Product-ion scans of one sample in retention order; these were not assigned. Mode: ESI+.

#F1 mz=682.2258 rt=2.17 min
210.1075 100
211.1729 24
228.1233 53
268.9280 13
339.3342 11
351.0546 26
355.0531 13
408.8969 11
413.2091 11
456.1529 16
473.2136 25
500.8038 17
546.2717 12
573.0018 14
575.4650 19
593.1473 11
606.9282 17
618.2938 15
635.8967 16
637.0009 34
648.5593 15
652.7406 32
662.8242 18
663.1429 14
663.8581 19
664.0943 12
665.9601 13
671.2097 17

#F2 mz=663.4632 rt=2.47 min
331.9968 6
334.0728 5
368.1473 5
369.9282 9
398.2378 5
463.1783 6
495.1991 18
496.1750 6
508.5534 7
551.2427 64
551.4036 8
552.2905 22
599.0367 5
600.1468 6
606.8306 10
607.2695 100
607.4730 13
608.3601 46
616.9669 9
617.1604 5
619.0235 12
619.6299 6
626.7717 5
634.4337 5
643.8879 7
646.1483 7
653.2720 7
654.2722 7

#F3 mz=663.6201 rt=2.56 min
334.1469 12
335.1006 7
382.2291 9
409.4309 7
442.7110 5
481.8967 6
494.9464 5
526.8398 6
551.2429 66
551.6281 6
552.2130 33
575.1475 11
577.0530 6
600.1082 14
602.1408 8
604.8948 7
606.4300 6
607.2823 100
608.3131 65
608.7443 13
609.3147 10
616.0220 8
617.2244 7
628.1782 8
638.6158 6
640.3679 6
643.0848 6
644.9293 9

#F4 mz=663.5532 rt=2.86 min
294.9907 4
300.0529 5
336.0861 7
366.2317 8
415.0218 5
418.9906 5
452.1292 5
495.2235 20
501.0530 6
520.9283 6
534.1469 6
539.1492 5
544.1470 8
550.7316 7
551.2504 41
552.2344 27
553.2405 4
553.9446 14
564.1468 5
573.0558 7
593.4911 4
600.8600 4
601.9592 6
607.2786 100
608.3494 23
617.9200 6
632.4329 5
657.0843 9

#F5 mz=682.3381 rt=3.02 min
210.1012 70
228.1002 82
425.7411 52
455.3755 62
472.1973 50
473.2463 100
486.1174 42
504.8027 39
555.1414 100
563.1781 53
608.2732 46
608.8346 64
609.9905 59
618.0583 67
619.1533 61
637.3612 42
642.8031 48
648.3659 44
649.6784 68
651.5046 51
654.1171 46
656.0471 53
657.9281 61
658.7842 76
663.9280 49
664.2573 59
665.3049 56
682.3438 52

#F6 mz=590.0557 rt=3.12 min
334.1973 4
402.9747 3
417.9283 3
442.9282 6
444.1629 4
452.1162 3
453.0843 3
500.8969 3
509.9567 5
510.8398 3
526.0477 3
527.1018 4
528.0674 4
528.8679 5
535.9240 4
543.7562 3
547.9644 3
549.2787 7
552.8348 4
553.9290 29
554.0961 9
554.7313 5
555.0046 17
555.9572 4
572.0204 100
572.6824 3
573.0139 24
573.9149 4

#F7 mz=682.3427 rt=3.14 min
210.1672 100
228.0233 28
291.2105 37
383.1467 38
456.0026 57
457.2717 23
471.7406 29
472.2664 83
473.2215 40
481.2717 26
486.1463 26
490.2104 25
509.0536 38
555.1174 30
555.3508 45
568.9594 24
588.6641 42
600.2408 36
606.6168 28
618.1161 46
620.9478 33
621.2620 24
636.9594 48
654.3358 28
656.2167 45
662.5732 28
665.1212 35
682.3493 36

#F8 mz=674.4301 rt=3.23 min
244.1042 35
245.1597 4
289.9282 3
295.0309 2
332.1043 4
366.1155 3
391.2719 4
504.1649 100
505.1618 36
506.1805 6
524.1161 3
571.0850 2
573.8679 3
608.0299 3
614.1157 2
630.3036 3
654.2232 4
657.0565 2
664.9592 3
666.2721 3

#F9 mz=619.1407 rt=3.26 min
244.1908 29
295.0558 29
318.0529 38
321.0822 43
331.9905 45
333.9797 30
335.0538 42
337.0533 48
451.1165 43
487.1784 100
491.0330 31
505.0531 31
513.8968 31
554.9904 28
555.9422 34
556.3970 40
557.8969 53
563.5532 34
572.1461 30
573.1143 52
576.9281 36
587.9308 59
590.0189 88
600.1779 37
600.7720 58
601.0027 30
611.5532 78
616.2729 38

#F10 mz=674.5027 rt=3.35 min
244.0959 31
245.0801 4
504.1400 100
505.2081 24
506.1243 6
530.0530 3
551.4279 2
557.0533 2
578.8664 2
618.1467 2
655.0026 2
655.9089 4

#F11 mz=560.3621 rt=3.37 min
156.9594 5
217.0565 8
263.0048 100
263.8719 9
264.0746 14
265.0134 16
282.0844 6
319.2759 6
320.1233 62
321.0516 5
338.0219 6
369.8701 7
459.0814 7
469.4297 9
470.0355 9
470.2409 7
484.9907 10
498.0333 12
501.2372 7
516.5054 5
524.0850 6
537.6307 6
541.0807 11
542.0847 7
543.1676 18
543.3232 6
544.0882 8
552.1478 5

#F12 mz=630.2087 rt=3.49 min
244.0509 100
245.1606 40
272.0302 15
318.9905 14
386.0219 18
390.9851 21
392.2070 15
415.2003 30
416.2303 31
424.0219 18
472.0278 17
477.9376 16
480.0530 15
484.0554 18
485.2208 16
501.9518 15
503.0825 16
518.2744 15
542.0798 18
566.0342 22
566.2983 18
568.0685 18
569.0852 16
583.8656 22
587.0225 18
594.6469 27
603.3986 16
612.0719 36

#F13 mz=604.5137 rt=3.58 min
197.0456 2
227.1074 5
229.1214 3
261.0277 3
293.1415 2
326.1561 12
342.1919 3
360.1732 10
361.1384 2
372.0658 2
441.1695 5
461.2043 13
471.1612 2
489.1700 100
490.1719 29
586.1843 6

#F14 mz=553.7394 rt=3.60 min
244.1314 91
245.0601 100
246.0590 8
258.0843 7
289.0879 8
313.0605 5
327.3344 5
329.0889 5
330.9287 7
343.1277 34
366.0843 8
369.0843 12
395.1465 6
401.9905 6
420.0033 8
427.6904 7
436.0841 6
450.2092 10
474.0939 9
490.0721 7
494.5223 7
505.7096 10
534.8270 11
535.2065 6
536.1085 20
536.8555 13
539.3033 5
543.9612 11

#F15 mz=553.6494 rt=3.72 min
185.1136 13
230.0472 46
244.0483 100
245.1003 39
271.1161 11
288.9276 17
289.1552 12
327.1470 14
343.2021 20
357.3728 13
382.9903 14
400.0533 13
455.9261 26
461.1178 11
471.2405 11
475.8868 12
478.1782 12
488.8356 15
491.1264 14
508.1024 20
509.0842 21
514.4095 11
524.8058 19
531.8965 18
534.9449 16
536.1949 17
537.2209 17
546.1156 29

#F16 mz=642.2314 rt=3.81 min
226.0971 3
355.1262 2
455.2806 3
471.7182 2
472.1800 100
473.2001 21
474.2120 3
525.1562 26
526.1981 5
605.7971 2
609.5844 2
624.2299 14
625.2009 6
625.6484 2

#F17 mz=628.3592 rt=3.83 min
285.1767 6
347.8976 4
390.9616 7
402.3439 9
415.1880 100
416.2301 14
417.1112 11
418.0339 7
498.1471 5
505.1347 6
508.1781 4
512.4091 7
542.0212 4
547.1131 8
552.9871 12
554.0010 6
562.7734 7
564.3076 6
566.0427 5
568.7112 8
569.8830 5
580.8030 7
591.3268 13
607.7784 8
609.1788 6
609.9857 4
611.0845 12
625.9622 7

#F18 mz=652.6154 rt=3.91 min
244.0874 69
245.0970 10
409.2404 11
440.1633 100
441.1793 25
442.2484 3

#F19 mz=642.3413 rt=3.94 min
225.9474 9
397.0861 16
407.1779 9
412.0338 10
414.1542 8
428.3341 9
472.1971 100
473.2323 38
474.1266 12
513.9537 11
525.2791 14
528.2327 20
569.0770 9
569.3973 10
580.9374 12
594.9595 10
597.1876 14
598.0574 12
606.2435 9
613.9663 17
620.8344 13
623.0646 18
623.8334 12
624.1252 29
624.9639 36
625.2426 15
626.0789 13
633.0847 10

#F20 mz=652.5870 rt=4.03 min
244.1052 40
245.0848 10
245.9937 4
246.1729 4
382.1263 4
398.0804 5
399.3989 4
409.2777 15
410.1264 4
410.4178 3
427.2270 27
440.2137 100
441.1545 27
480.9008 4
519.0531 4
546.2095 3
555.0472 3
565.8655 3
587.9652 3
605.0120 8
605.7731 4
607.2192 5
616.8781 4
633.0401 11
633.8832 6
634.9097 7
635.3499 3
636.3710 3

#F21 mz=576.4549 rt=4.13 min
178.1673 2
183.1820 20
184.1953 3
211.1281 33
212.1262 5
223.1474 8
251.1381 47
252.0914 7
324.2351 2
326.1816 78
327.1775 10
392.1674 3
433.1942 4
439.2646 10
440.3390 3
461.2378 100
462.2448 18
463.2448 2
474.0906 2
513.9963 10
515.0231 4
540.0181 3
558.0151 43
558.9946 19
560.0414 3

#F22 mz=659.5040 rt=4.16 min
245.1055 37
246.0708 4
344.1327 2
387.2173 4
415.2257 11
417.3542 2
488.6851 3
489.1686 100
490.1800 23
491.1876 3
596.1182 3
641.1552 3
642.0114 3

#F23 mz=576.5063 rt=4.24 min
178.0231 6
183.1451 27
211.0898 30
212.0266 9
223.1876 5
251.0513 39
252.1288 6
279.0827 5
326.1527 65
327.2056 13
379.0751 5
409.9990 6
439.3004 6
441.0105 8
442.1743 5
461.2422 100
462.2335 21
471.9365 5
512.0084 5
514.0090 9
514.9987 6
546.0669 5
551.5215 6
551.7306 5
557.0175 10
557.9650 26
558.2875 5
559.0203 15

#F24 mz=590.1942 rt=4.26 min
221.0785 10
334.1367 11
431.0223 7
447.1156 7
456.0329 9
460.9780 9
475.2829 7
498.0157 9
502.0009 11
503.1733 7
510.9909 7
523.8661 7
527.9934 10
529.0298 8
530.0144 9
547.2134 10
553.9274 7
555.0018 7
555.5224 7
556.0842 7
558.0192 8
560.0653 8
567.9965 10
570.1841 10
571.0754 13
571.9866 27
572.9716 24
588.2929 100

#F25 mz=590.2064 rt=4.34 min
244.0220 54
283.0845 35
307.2717 51
405.0866 40
451.1784 27
453.0224 42
457.0531 37
461.0495 30
472.9907 30
474.5530 28
489.5848 34
492.1479 26
496.9908 48
502.1353 30
515.2122 44
529.9520 47
537.0225 28
543.2972 50
544.0192 37
567.8997 48
568.7716 44
570.4903 45
571.0450 69
572.0756 100
574.1371 43
578.3657 36
581.3350 55
588.3479 34

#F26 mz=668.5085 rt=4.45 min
210.1518 6
212.0664 6
228.1640 6
326.3036 5
412.0196 6
426.8974 5
440.2364 100
441.2281 15
468.9024 6
509.2718 5
533.4906 9
540.4279 5
559.8969 5
560.2438 5
594.1393 8
602.1781 5
606.0791 11
614.0544 8
631.3345 5
648.8399 9
649.1697 7
649.4987 5
649.7108 5
649.9211 7
650.2938 18
651.1358 10
651.8060 9
659.8035 4

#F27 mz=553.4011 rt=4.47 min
229.0898 2
232.0219 2
239.0849 4
244.2392 2
325.2253 4
326.2012 100
327.1971 21
328.1587 7
356.8655 3
359.2721 2
367.0529 2
419.1256 4
425.1473 2
432.9918 4
439.1859 3
455.0090 3
463.1156 4
490.2407 2
492.2008 4
507.1942 18
508.3494 4
509.0818 2
536.1111 7
537.0880 6

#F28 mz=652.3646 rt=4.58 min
244.0858 100
245.1470 19
356.8969 18
373.0533 21
428.7738 20
435.1468 19
439.9723 54
440.2001 74
440.8969 24
444.9281 25
500.3035 30
522.9908 19
546.3044 18
561.9167 18
588.0326 48
589.4365 19
590.1783 21
597.4949 20
606.8564 21
610.0243 18
611.1567 34
616.9308 18
622.9572 18
632.9053 56
633.9894 47
635.2070 100
636.1075 27
637.5159 18

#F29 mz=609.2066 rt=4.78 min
279.0019 5
339.0842 7
347.1015 5
354.0954 20
432.8876 8
446.0204 5
449.9245 5
461.7092 5
462.9463 45
463.6968 7
463.9059 23
465.0185 17
479.9992 7
480.9741 100
481.9387 29
518.9156 8
520.0492 4
528.8759 4
548.0214 20
548.8976 5
549.1763 5
564.0728 6
567.7671 7
580.0381 5
590.0156 12
591.1350 20
591.8634 8
592.0914 12

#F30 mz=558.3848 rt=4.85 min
412.0319 4
443.0510 4
452.1996 3
456.9976 2
470.0522 100
471.0720 32
472.0429 9
482.0464 8
486.0254 3
496.0774 9
497.0736 4
497.9969 2
513.0986 3
514.0610 30
515.0219 31
516.0266 8
538.6696 2
540.0194 18
541.0457 8
541.9971 3

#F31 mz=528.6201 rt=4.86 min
275.0320 100
276.0657 18
277.1393 2
409.1068 3
441.1688 77
442.1446 22
453.2341 3
459.2087 7
467.0603 2
468.1299 4
483.1786 5
485.1344 73
486.1063 22
503.0688 8
504.2491 3
511.0712 5

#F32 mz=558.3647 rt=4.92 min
452.0232 2
454.1376 2
457.1134 5
469.0950 2
470.0766 100
471.0655 32
472.0697 9
482.0686 9
486.1328 2
496.1090 8
497.0800 3
498.0903 3
513.0964 3
514.0808 27
515.0833 27
516.0569 7
540.0579 14
541.0510 8
542.0668 2

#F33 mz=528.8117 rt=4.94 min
275.0656 42
276.0039 4
302.1154 2
409.1398 6
415.1217 2
417.2400 3
441.1796 99
442.1798 29
459.1680 9
467.1688 8
468.0444 3
483.1346 4
485.1096 100
486.1129 23
487.2072 3
503.1051 13
504.1288 4
511.0433 6
512.0814 3

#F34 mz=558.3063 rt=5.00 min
412.0657 2
452.0930 3
453.1252 3
457.0656 4
470.0867 100
471.0692 38
472.0838 10
482.0905 9
483.0386 2
496.0612 6
497.1275 3
498.0734 3
513.0635 3
514.0610 35
515.0515 28
516.0605 7
537.7594 2
540.0438 16
541.0115 12
541.9913 2

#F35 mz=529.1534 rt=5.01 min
229.1590 3
275.0646 28
276.0335 7
409.1373 6
410.1985 2
415.2045 3
441.1726 98
442.1813 28
443.2886 3
459.1205 8
460.2108 2
461.1951 4
467.1104 6
468.1178 3
483.2538 3
484.1653 5
485.1454 100
486.1134 32
487.1154 7
503.1119 12
504.1008 3
510.0996 4
511.0334 6
512.0829 4
513.1531 2

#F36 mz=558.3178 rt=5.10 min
412.0252 4
452.1056 4
457.0567 5
469.1378 3
470.0693 100
471.0509 35
472.0450 6
482.0986 10
486.0551 3
496.0793 12
497.0908 4
514.0449 33
515.0500 33
516.0775 6
540.0104 16
541.0183 8
542.2090 2
543.0027 2

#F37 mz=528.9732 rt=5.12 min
177.0880 2
229.0633 3
275.0572 44
276.0290 9
376.0893 3
409.1190 5
410.1152 3
441.1678 100
442.1437 26
443.1790 2
450.0497 3
453.1661 3
459.2254 8
461.1645 4
467.1914 5
468.2163 2
483.0578 6
484.0433 4
485.1143 93
486.1157 35
487.0381 6
500.0417 6
501.1884 2
503.1046 15
504.1314 5
509.1119 2
511.0913 12
512.1437 6

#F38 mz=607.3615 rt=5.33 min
249.0773 24
315.1156 57
341.0341 75
342.0530 25
351.1595 24
403.9913 28
420.0259 28
475.8912 44
478.9772 46
479.2599 27
490.0350 29
501.0974 58
517.2953 26
518.1223 25
527.9897 91
528.9457 29
531.0789 24
545.0472 33
558.0665 40
560.0452 31
563.0568 71
578.1759 66
585.7727 26
587.4611 26
587.9747 59
589.1923 100
590.0004 58
591.1404 38

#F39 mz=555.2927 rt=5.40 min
245.0737 9
289.1064 76
326.2222 19
377.0218 10
394.0769 11
424.9331 9
428.0859 15
453.0583 8
468.0976 100
469.1231 23
470.0622 23
480.1129 14
486.1102 13
492.0497 8
494.0614 21
494.9084 27
495.1347 11
502.0532 8
510.0911 32
511.0228 8
512.1061 24
513.2015 14
524.1639 10
527.1837 8
535.3350 11
536.0508 22
537.0275 11
538.0564 48

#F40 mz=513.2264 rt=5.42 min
261.0135 7
397.0177 6
398.0177 5
411.0535 10
412.0415 33
419.2731 6
426.0531 30
427.0564 7
437.0952 52
438.1086 13
445.1696 9
449.9819 6
451.0790 42
452.0121 9
454.1917 8
460.5495 6
468.0257 9
469.0526 100
470.0753 40
471.1122 61
476.1403 7
478.1827 7
479.1781 5
494.0984 13
495.0552 74
495.2135 9
496.0647 31
497.1607 19

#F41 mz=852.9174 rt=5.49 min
380.3453 5
398.3207 37
399.3110 20
706.3958 100
707.3405 94
707.5328 26
708.4337 34
709.5295 7

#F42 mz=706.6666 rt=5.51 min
272.3345 2
366.3230 2
380.2125 5
381.4583 5
398.3483 85
399.3187 40
400.3668 4
560.3440 100
561.3394 65
562.4066 16
607.9280 3
627.0530 2
690.2082 3

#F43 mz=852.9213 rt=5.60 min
382.1902 5
398.3322 24
399.3173 13
497.1764 4
515.2663 6
558.1039 17
584.1367 5
599.0044 5
706.4410 84
707.4017 100
708.4017 32
710.5217 4

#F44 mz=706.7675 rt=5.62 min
349.2411 6
380.4113 5
381.2732 6
398.3554 87
399.3589 35
428.1165 5
486.0552 7
511.2411 7
560.4001 100
561.3641 87
562.3682 25
573.9604 7
591.8994 16
604.1470 5
616.2096 7
633.1468 5
634.3345 5
645.0488 7
648.1756 4
665.5533 5
670.1412 9
671.0239 4
674.0858 4
674.9213 7
677.9278 4
687.0945 12
688.1056 5
688.4593 7

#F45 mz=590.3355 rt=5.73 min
448.1107 3
452.0677 3
467.0797 4
480.0273 3
484.0680 3
488.0512 8
499.0266 2
508.0051 3
509.1044 2
510.0385 36
511.0432 15
512.1072 4
528.0266 47
529.0117 24
530.0327 4
547.0264 5
548.0039 3
554.0355 32
555.0042 19
556.0422 4
571.0455 3
572.0410 100
573.0143 37
573.9684 7

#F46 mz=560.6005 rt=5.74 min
247.0892 4
267.0174 4
291.0377 77
291.9899 8
293.0963 3
407.2407 2
437.1415 35
438.1357 9
455.1158 24
456.1605 5
471.1807 3
481.0649 24
481.9904 5
499.0572 27
500.0789 11
517.0436 11
518.0198 2
525.0569 27
526.0577 8
541.1190 4
543.0910 100
544.0404 30

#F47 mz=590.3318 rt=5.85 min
448.0965 3
466.0727 4
467.1060 3
480.0731 3
488.0572 3
498.0721 2
510.0616 40
511.0458 14
512.0217 3
527.0452 3
528.0367 39
529.0600 16
530.0435 4
542.0262 3
547.0093 3
554.0265 31
555.0190 12
556.0366 3
571.0812 3
572.0186 100
572.9976 31
574.0381 9

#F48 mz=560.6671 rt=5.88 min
291.0467 24
292.0603 4
314.9594 4
437.1247 24
438.0975 3
455.1240 14
456.1062 10
470.0150 7
471.0382 12
472.0544 13
474.1039 3
481.1201 21
482.1466 6
497.1793 3
499.0756 20
500.1017 8
515.0205 11
516.0817 3
517.0878 13
518.1064 3
524.1178 5
525.0437 15
526.0858 8
530.0938 3
541.0415 12
542.0889 8
543.0714 100
544.0955 30

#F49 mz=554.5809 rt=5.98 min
233.1124 19
459.0234 14
460.0493 12
469.0036 13
474.0604 15
476.0504 12
477.1082 14
480.0129 18
490.1493 13
492.1784 12
493.0635 20
494.0679 20
502.9517 34
507.0245 17
507.9938 23
511.0320 13
512.0225 26
517.9526 16
518.9926 13
520.9843 100
522.0024 38
534.9950 14
535.9973 60
536.9719 91
537.9931 71
538.9695 48
539.9543 11
543.6235 13

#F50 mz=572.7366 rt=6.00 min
469.0099 2
470.0421 7
471.0723 3
472.0055 2
492.0297 18
493.0502 7
494.0451 2
509.0274 2
510.0539 26
511.0350 6
512.1344 16
513.2612 2
536.9837 3
553.0016 3
554.0178 100
555.0190 36
556.0316 48
556.9971 4

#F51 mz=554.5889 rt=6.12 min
306.0432 13
417.1230 17
427.1432 5
428.1413 7
429.1541 11
440.1580 5
441.0921 4
442.1399 100
443.1447 23
444.1072 70
455.0923 4
457.0902 8
479.0586 4
480.0656 4
492.1633 6
493.1927 4
494.0694 9
497.0810 5
508.0413 5
510.1740 6
511.2317 8
512.0935 38
513.0803 5
535.1614 4
536.1457 26
537.1085 84
538.0927 44
539.0886 8

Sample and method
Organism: Fungi
Instrument: amaZon X
Preparation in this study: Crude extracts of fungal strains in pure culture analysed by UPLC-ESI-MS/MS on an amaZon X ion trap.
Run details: method: UPLC-ESI-MS/MS, amaZon X; material: crude extract of pure fungal culture; setting: root endosphere isolate
Title: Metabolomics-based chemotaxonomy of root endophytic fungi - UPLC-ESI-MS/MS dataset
